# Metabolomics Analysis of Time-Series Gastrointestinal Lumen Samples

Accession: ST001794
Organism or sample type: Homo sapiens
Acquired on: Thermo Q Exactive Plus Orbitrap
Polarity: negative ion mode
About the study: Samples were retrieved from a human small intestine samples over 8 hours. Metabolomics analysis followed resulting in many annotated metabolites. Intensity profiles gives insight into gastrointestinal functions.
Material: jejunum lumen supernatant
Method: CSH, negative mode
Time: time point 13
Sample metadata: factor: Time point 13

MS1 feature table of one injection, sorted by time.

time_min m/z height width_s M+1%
3.17 298.1286 1.7e5 5 -
3.17 213.0206 1.6e5 11 -
3.17 344.1341 1.2e5 3 -
3.17 297.1518 1.1e5 4 -
3.17 420.3216 1.1e5 3 -
3.18 443.2996 6.8e5 3 -
3.18 488.3101 2.0e5 3 -
3.18 294.1780 1.3e5 3 -
3.19 171.1375 2.1e5 14 -
3.19 729.6232 3.4e5 3 -
3.19 114.3287 1.8e5 3 -
3.19 316.1027 1.6e5 3 -
3.19 114.3309 1.2e5 2 -
3.20 671.5185 6.5e5 3 -
3.20 212.0924 4.2e5 29 -
3.20 345.2803 3.8e5 2 -
3.20 687.5759 1.9e5 3 -
3.21 140.9996 8.0e5 22 -
3.21 139.0053 7.7e5 4 -
3.21 293.1748 6.7e5 5 -
3.21 421.2975 5.7e5 3 -
3.21 358.1497 5.0e5 4 -
3.21 500.3260 3.6e5 3 -
3.21 507.3715 1.4e5 3 -
3.21 256.0818 1.1e5 3 -
3.21 383.2418 8.0e5 2 -
3.21 487.3066 6.1e5 4 -
3.21 725.5734 4.3e5 2 -
3.21 256.2351 3.9e5 10 -
3.21 409.3310 3.3e5 2 -
3.21 529.2712 1.9e5 3 -
3.22 341.2214 4.0e5 4 -
3.22 137.0259 3.4e5 3 -
3.22 395.3515 1.6e5 3 -
3.23 395.2735 3.3e5 5 -
3.23 369.3358 2.9e5 4 -
3.23 254.9599 2.4e5 20 -
3.25 212.0957 1.8e5 5 -
3.25 389.2896 1.3e5 2 -
3.25 383.3151 1.0e5 1 -
